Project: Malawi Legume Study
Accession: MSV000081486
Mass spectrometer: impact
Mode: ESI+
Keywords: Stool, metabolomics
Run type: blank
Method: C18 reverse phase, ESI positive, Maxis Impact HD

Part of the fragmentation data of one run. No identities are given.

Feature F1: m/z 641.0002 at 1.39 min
(149.0590,259)
(174.8812,205)
(261.9474,151)
(331.9585,151)
(350.9494,181)
(412.9572,169)
(456.0096,163)
(525.9806,163)
(535.0607,187)
(553.5251,223)
(579.9527,175)
(602.0235,1000)
(610.0046,187)
(622.0448,223)

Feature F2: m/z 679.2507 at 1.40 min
(337.1002,469)
(338.1029,79)
(365.1361,1000)
(366.0979,31)
(366.1387,161)
(416.9754,30)
(622.0278,33)

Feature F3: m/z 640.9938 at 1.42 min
(116.9893,348)
(285.9266,281)
(332.6866,505)
(334.1064,371)
(366.1345,337)
(368.9636,337)
(393.9689,359)
(394.9319,416)
(403.9013,371)
(476.8786,315)
(485.0248,371)
(601.9355,326)
(602.0215,1000)
(603.0369,303)

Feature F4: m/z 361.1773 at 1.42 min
(105.0339,144)
(149.0635,66)
(163.0303,57)
(163.0741,1000)
(164.0774,192)
(207.0548,50)
(275.0485,48)
(278.9866,48)
(283.0796,50)
(285.0959,73)
(294.9698,64)
(316.8500,48)
(330.9294,43)
(333.2207,46)

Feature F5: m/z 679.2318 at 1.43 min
(337.1036,542)
(338.1104,138)
(339.1192,41)
(365.1349,1000)
(366.1383,227)
(644.0338,34)

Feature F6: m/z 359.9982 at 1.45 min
(105.0368,141)
(121.0976,46)
(163.0339,57)
(163.0750,1000)
(170.9466,42)
(177.0820,44)
(179.0695,44)
(190.0862,46)
(202.0263,50)
(204.9704,66)
(207.0504,50)
(246.9590,57)
(319.0035,44)
(336.9231,42)

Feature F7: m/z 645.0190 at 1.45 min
(149.0594,823)
(202.9504,225)
(264.9150,147)
(303.1124,157)
(315.1206,265)
(337.1068,887)
(337.1613,152)
(338.0849,157)
(349.9337,260)
(436.0341,157)
(538.0109,176)
(601.7897,211)
(641.4943,221)
(645.0095,1000)

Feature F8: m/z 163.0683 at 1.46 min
(91.0514,117)
(105.0341,1000)
(139.0514,140)
(140.9686,95)

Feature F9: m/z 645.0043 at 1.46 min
(77.0394,129)
(149.0593,534)
(315.1204,353)
(337.1002,317)
(365.1403,169)
(377.0102,116)
(398.9727,121)
(439.1230,108)
(474.0072,116)
(514.5331,121)
(542.0950,116)
(546.7531,129)
(558.0123,108)
(645.0086,1000)

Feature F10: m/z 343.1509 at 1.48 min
(77.0410,31)
(105.0339,389)
(163.0756,1000)
(164.0786,185)
(206.9527,39)
(221.0984,33)
(273.1364,33)
(326.8720,35)

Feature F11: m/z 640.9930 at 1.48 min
(238.9869,206)
(276.1074,187)
(296.7027,161)
(336.0624,161)
(410.4983,181)
(469.9859,194)
(497.9506,219)
(517.5924,194)
(540.9894,194)
(566.9634,174)
(582.0170,406)
(602.0209,497)
(603.0294,187)
(640.9982,1000)

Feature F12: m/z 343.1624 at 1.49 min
(105.0326,254)
(113.0949,38)
(127.0739,34)
(163.0745,1000)
(164.0794,147)
(192.8961,37)
(199.1079,37)
(204.0551,38)
(227.1628,37)
(285.0561,38)
(327.2042,37)
(335.0088,32)

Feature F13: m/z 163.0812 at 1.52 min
(95.0490,124)
(105.0338,1000)
(123.0472,171)
(123.9556,161)
(141.9775,106)

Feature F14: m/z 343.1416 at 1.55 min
(89.0353,33)
(105.0322,327)
(163.0476,38)
(163.0742,1000)
(164.0784,156)
(165.0795,55)
(261.0249,41)

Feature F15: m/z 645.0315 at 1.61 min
(149.0592,1000)
(150.0593,170)
(180.0884,165)
(261.9818,216)
(300.9040,176)
(303.1144,182)
(332.1367,176)
(334.0917,250)
(335.1905,182)
(337.1014,239)
(337.1807,176)
(447.9481,176)
(481.9818,182)
(642.0046,284)

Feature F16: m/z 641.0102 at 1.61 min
(160.9889,135)
(186.9588,140)
(194.9813,140)
(205.0164,135)
(272.0066,149)
(309.1304,163)
(323.1799,144)
(338.1230,144)
(366.8791,140)
(416.3947,158)
(460.9802,149)
(512.8824,158)
(602.0223,335)
(641.0083,1000)

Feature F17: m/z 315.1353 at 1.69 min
(105.0337,126)
(149.0594,1000)
(150.0626,103)

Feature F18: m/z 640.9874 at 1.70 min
(183.9475,342)
(197.0113,524)
(268.0845,366)
(308.8352,305)
(318.0031,342)
(329.0411,549)
(371.4587,354)
(445.9521,342)
(541.9907,598)
(582.0137,366)
(587.3870,329)
(600.0019,329)
(602.0276,1000)
(617.9719,366)

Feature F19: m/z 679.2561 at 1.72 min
(337.1029,510)
(338.1104,113)
(365.1355,1000)
(366.1358,182)

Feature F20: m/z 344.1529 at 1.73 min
(105.0343,224)
(106.0389,42)
(163.0756,1000)
(164.0781,120)
(166.0876,37)
(286.9643,33)

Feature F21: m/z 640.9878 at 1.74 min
(112.0491,324)
(149.0587,1000)
(228.7425,405)
(256.9865,324)
(275.0039,338)
(297.9819,351)
(334.0975,419)
(337.0945,567)
(389.9036,324)
(447.5243,473)
(563.5895,365)
(578.0548,351)
(587.0507,500)
(602.0129,595)

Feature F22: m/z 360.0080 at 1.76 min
(105.0370,156)
(106.0366,55)
(107.0409,45)
(163.0753,1000)
(225.9522,47)
(241.0656,47)
(271.9404,59)
(278.9951,95)
(281.1856,57)
(284.9948,45)
(285.9520,45)
(286.1198,59)
(287.9211,40)
(335.0226,52)

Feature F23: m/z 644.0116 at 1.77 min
(149.0591,146)
(150.0639,70)
(211.9681,74)
(282.0815,89)
(522.0125,85)
(524.0409,70)
(539.9901,76)
(540.0226,64)
(557.0649,76)
(602.0117,136)
(602.0511,70)
(641.0018,175)
(641.5007,101)
(644.0101,1000)

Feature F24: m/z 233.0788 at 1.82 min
(95.0504,86)
(105.0344,86)
(132.9264,79)
(163.0762,108)
(192.9369,83)
(192.9561,102)
(197.0019,89)
(199.9437,63)
(205.1209,89)
(209.0641,63)
(215.0179,149)
(215.1292,63)
(223.0491,111)
(233.0769,1000)

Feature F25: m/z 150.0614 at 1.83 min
(77.0364,35)
(96.0093,60)
(99.0508,49)
(105.0343,1000)
(113.0950,31)
(128.0177,47)
(131.9970,77)
(132.1003,31)
(140.0575,50)
(146.0314,72)
(147.0164,43)
(150.0628,683)

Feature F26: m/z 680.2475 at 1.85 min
(337.1047,463)
(338.1082,144)
(365.1355,1000)
(366.1366,341)

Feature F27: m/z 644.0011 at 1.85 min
(149.0560,232)
(161.0436,50)
(329.0179,59)
(337.1017,56)
(375.9030,55)
(399.0720,56)
(515.1121,51)
(520.0200,62)
(528.0511,64)
(602.0252,176)
(637.9927,56)
(641.0039,237)
(642.4055,51)
(644.0106,1000)

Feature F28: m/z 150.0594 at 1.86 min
(95.0492,72)
(102.9689,69)
(105.0334,1000)
(106.0335,78)
(109.0780,81)
(122.0203,131)
(128.0144,90)
(131.0133,72)
(132.0058,78)
(132.0983,69)
(146.0336,62)
(148.0767,62)
(150.0624,785)

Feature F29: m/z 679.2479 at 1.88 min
(322.0267,33)
(337.1040,578)
(338.1078,146)
(365.0782,61)
(365.1351,1000)
(366.1377,326)

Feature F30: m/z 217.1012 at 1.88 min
(84.9589,90)
(105.0335,1000)
(135.9261,90)
(179.0018,200)
(182.1010,110)
(183.0187,58)
(194.9840,81)
(195.0499,68)
(196.9902,77)
(197.0190,297)
(202.0867,97)
(204.0449,81)
(207.0564,116)
(215.0249,623)

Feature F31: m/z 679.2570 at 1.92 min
(337.1051,562)
(338.1059,138)
(365.1353,1000)
(366.1385,185)
(367.1431,34)

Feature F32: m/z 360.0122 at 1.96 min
(105.0332,105)
(149.0675,45)
(163.0747,1000)
(164.0781,136)
(167.0413,34)
(186.9478,31)
(192.8876,37)
(205.1310,35)
(249.1898,40)
(274.9675,39)
(289.1446,37)
(327.0394,33)
(329.0005,35)
(338.9724,31)

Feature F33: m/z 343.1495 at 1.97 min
(105.0324,276)
(163.0741,1000)
(164.0786,106)
(283.0309,34)
(283.1006,31)
(327.0959,47)

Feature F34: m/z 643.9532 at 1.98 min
(105.0343,179)
(149.0584,1000)
(215.0241,189)
(267.0540,214)
(282.0768,306)
(315.1122,173)
(469.9959,184)
(540.0316,189)
(542.8463,204)
(582.0349,189)
(602.0204,367)
(603.0472,224)
(641.0117,413)
(641.5020,337)

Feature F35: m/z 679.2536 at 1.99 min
(337.1039,656)
(338.1089,107)
(365.1366,1000)
(366.1389,327)
(367.1417,30)

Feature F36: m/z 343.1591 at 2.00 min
(105.0348,216)
(149.0625,30)
(163.0438,30)
(163.0755,1000)
(164.0813,159)
(205.9750,38)
(222.9466,33)
(283.0341,32)
(284.1004,35)
(301.1809,33)
(302.0728,40)
(305.9713,43)
(318.0234,34)
(341.2721,33)

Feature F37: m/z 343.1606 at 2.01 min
(105.0325,267)
(106.0387,31)
(163.0746,1000)
(164.0757,106)

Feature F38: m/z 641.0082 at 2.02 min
(247.9585,200)
(314.9532,250)
(327.1273,243)
(366.9271,214)
(395.9646,250)
(439.9771,214)
(440.9040,200)
(487.5366,200)
(538.0137,236)
(540.0039,293)
(543.0093,221)
(602.0286,628)
(631.4739,207)
(641.0057,1000)

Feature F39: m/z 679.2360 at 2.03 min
(203.0258,38)
(337.1054,552)
(338.1077,95)
(339.1140,49)
(365.1342,1000)
(366.1397,185)

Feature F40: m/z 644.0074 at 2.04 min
(139.9753,46)
(149.0597,285)
(245.9315,49)
(334.0883,67)
(337.1012,75)
(488.5475,49)
(496.9737,47)
(527.8071,49)
(582.0200,47)
(602.0203,119)
(622.0455,60)
(641.0212,81)
(642.4836,60)
(644.0138,1000)

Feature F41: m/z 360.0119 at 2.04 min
(105.0168,74)
(105.0362,200)
(163.0411,115)
(163.0744,1000)
(164.0750,43)
(175.0413,53)
(191.0198,53)
(205.0558,56)
(215.0172,56)
(226.9823,45)
(321.0495,39)
(338.8663,43)
(351.1751,49)
(358.3374,39)

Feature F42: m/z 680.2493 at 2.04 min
(337.1045,559)
(338.1036,80)
(365.1371,1000)
(366.1409,186)
(367.1442,48)

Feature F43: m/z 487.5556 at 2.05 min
(163.0729,952)
(215.0259,881)
(219.0199,643)
(219.9624,667)
(267.0423,714)
(316.0013,809)
(333.0735,762)
(354.0204,738)
(369.0269,667)
(389.0914,857)
(399.0717,1000)
(419.0298,976)
(427.1070,786)
(470.7254,690)

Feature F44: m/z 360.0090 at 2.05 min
(105.0341,174)
(111.0811,45)
(116.0705,43)
(121.1023,42)
(149.0646,49)
(163.0736,1000)
(164.0800,123)
(169.0492,42)
(177.0071,45)
(204.9440,43)
(211.0701,43)
(302.1349,51)
(304.9662,45)
(335.2821,53)

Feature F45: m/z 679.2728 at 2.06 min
(197.0106,31)
(337.0671,81)
(337.1030,591)
(338.1070,154)
(339.1069,58)
(365.0670,31)
(365.1358,1000)
(366.1365,266)

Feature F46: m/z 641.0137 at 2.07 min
(207.9563,463)
(237.0517,337)
(284.3401,358)
(324.2931,305)
(328.1492,495)
(338.4183,337)
(365.1091,326)
(478.9906,495)
(517.9966,358)
(582.0170,558)
(602.0159,1000)
(603.0251,547)
(639.1331,358)
(641.0093,610)

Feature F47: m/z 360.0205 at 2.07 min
(105.0295,110)
(153.0888,66)
(163.0749,1000)
(164.0857,194)
(182.9761,60)
(183.0184,63)
(208.0484,71)
(234.9277,63)
(250.9167,76)
(270.7362,68)
(281.0407,108)
(303.9896,71)
(356.9278,76)
(358.0025,84)

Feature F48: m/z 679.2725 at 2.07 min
(337.1047,628)
(338.1041,125)
(365.1349,1000)
(366.1400,197)
(367.1377,43)
(622.0204,47)

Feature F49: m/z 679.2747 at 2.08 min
(337.1039,516)
(338.1053,80)
(339.1106,35)
(365.1362,1000)
(366.1392,260)

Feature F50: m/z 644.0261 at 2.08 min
(149.0581,1000)
(160.9936,226)
(179.0001,258)
(282.0618,234)
(309.9265,290)
(309.9505,226)
(315.1167,540)
(345.1264,234)
(352.0068,250)
(387.0476,274)
(415.1036,226)
(530.9353,250)
(602.0366,468)
(641.0293,274)

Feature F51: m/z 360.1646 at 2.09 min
(105.0341,131)
(125.0935,41)
(163.0739,1000)
(164.0787,125)
(189.0082,42)
(205.0509,47)
(270.1023,45)
(289.9902,39)
(291.0092,66)
(300.8892,42)
(307.2079,55)
(326.9684,44)
(343.1487,65)
(358.2075,37)

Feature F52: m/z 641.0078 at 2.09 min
(100.8937,124)
(194.0386,111)
(208.9371,129)
(304.3573,129)
(326.2007,124)
(406.4359,129)
(411.9962,169)
(428.0438,129)
(465.0478,124)
(517.9947,120)
(519.9916,133)
(595.8634,129)
(602.0137,196)
(641.0107,1000)

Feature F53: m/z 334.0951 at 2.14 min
(105.0348,75)
(149.0587,1000)
(150.0621,120)
(334.0989,94)

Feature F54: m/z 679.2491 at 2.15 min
(337.1054,378)
(338.1140,68)
(365.1358,1000)
(366.1416,194)

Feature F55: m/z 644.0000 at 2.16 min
(149.0611,329)
(260.0997,66)
(315.1237,80)
(334.1044,67)
(350.8236,55)
(411.6530,54)
(497.4975,54)
(519.9964,52)
(562.0187,73)
(601.9981,69)
(602.0364,88)
(641.0093,157)
(641.5054,92)
(644.0071,1000)

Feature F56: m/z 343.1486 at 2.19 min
(105.0332,343)
(125.0311,40)
(149.0594,36)
(153.0526,37)
(163.0747,1000)
(164.0818,175)
(173.0076,34)
(177.0877,31)
(179.1071,33)
(187.0599,33)
(269.1419,36)
(300.0212,45)
(327.1928,34)
(331.2115,31)

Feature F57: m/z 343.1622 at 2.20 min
(105.0344,249)
(106.0364,54)
(133.0899,31)
(163.0361,41)
(163.0747,1000)
(164.0782,189)
(175.0833,32)
(287.0433,31)
(290.0805,33)
(331.2284,37)

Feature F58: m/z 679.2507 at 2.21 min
(337.1044,644)
(338.1053,167)
(339.1169,31)
(365.1348,1000)
(366.1370,215)
(367.1380,37)

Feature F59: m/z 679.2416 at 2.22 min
(337.1042,701)
(338.1127,136)
(339.1095,43)
(365.0868,79)
(365.1364,1000)
(366.1389,356)
(367.1419,52)

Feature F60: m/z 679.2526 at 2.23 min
(337.1056,480)
(338.1103,102)
(365.1340,1000)
(366.1413,174)
(367.1388,39)
